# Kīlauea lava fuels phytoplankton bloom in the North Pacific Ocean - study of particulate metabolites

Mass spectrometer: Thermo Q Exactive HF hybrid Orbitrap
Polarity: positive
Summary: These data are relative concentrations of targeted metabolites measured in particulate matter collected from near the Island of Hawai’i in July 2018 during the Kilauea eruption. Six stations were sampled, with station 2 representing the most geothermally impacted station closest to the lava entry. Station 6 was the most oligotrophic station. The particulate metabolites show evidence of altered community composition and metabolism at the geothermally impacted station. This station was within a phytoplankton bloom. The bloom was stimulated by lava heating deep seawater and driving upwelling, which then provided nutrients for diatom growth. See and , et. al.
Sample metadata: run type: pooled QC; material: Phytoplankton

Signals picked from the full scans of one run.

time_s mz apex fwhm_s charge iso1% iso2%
761 209.0767 4.6e4 6 - - -
761 222.6012 4.1e4 2 - - -
762 297.2788 1.0e5 3 1 19 -
762 679.4181 4.5e4 2 - - -
762 360.3108 4.2e4 2 - - -
762 489.2484 4.2e4 3 - - -
762 323.1853 3.3e4 3 - - -
762 674.4627 4.6e5 3 1 43 11
762 545.3111 1.1e5 3 1 33 -
762 657.4363 9.9e4 2 1 37 -
762 94.5461 9.3e4 3 - - -
762 601.3737 5.7e4 3 1 45 -
762 144.9938 5.0e4 2 - - -
762 144.9678 3.6e4 17 - - -
762 122.5363 3.5e4 13 - - -
762 267.1226 3.1e4 2 - - -
763 156.9906 1.0e5 4 - - -
763 348.1952 4.3e4 3 - - -
763 111.0205 4.1e5 8 - - -
763 199.9880 3.1e5 7 - - -
763 209.9873 2.6e5 442 - - -
763 91.0296 1.3e5 3 - - -
763 209.1536 3.4e4 4 - - -
764 188.5634 1.3e5 6 - - -
764 95.0496 8.8e4 2 - - -
764 111.5220 4.9e4 5 - - -
764 384.3473 2.8e5 3 1 26 -
764 228.1958 1.1e5 3 1 15 -
764 226.1802 3.7e4 4 - - -
764 214.0640 3.3e4 4 - - -
764 338.3417 2.9e5 3 1 23 -
764 209.0767 7.9e4 7 - - -
764 244.1907 5.2e4 3 - - -
764 197.0202 4.9e4 12 - - -
764 111.5380 4.2e4 3 - - -
765 94.5464 8.6e4 6 - - -
765 124.0412 4.3e4 5 - - -
766 131.0350 5.9e4 2 - - -
766 304.6903 3.1e4 30 - - -
766 211.9843 1.5e5 462 - - -
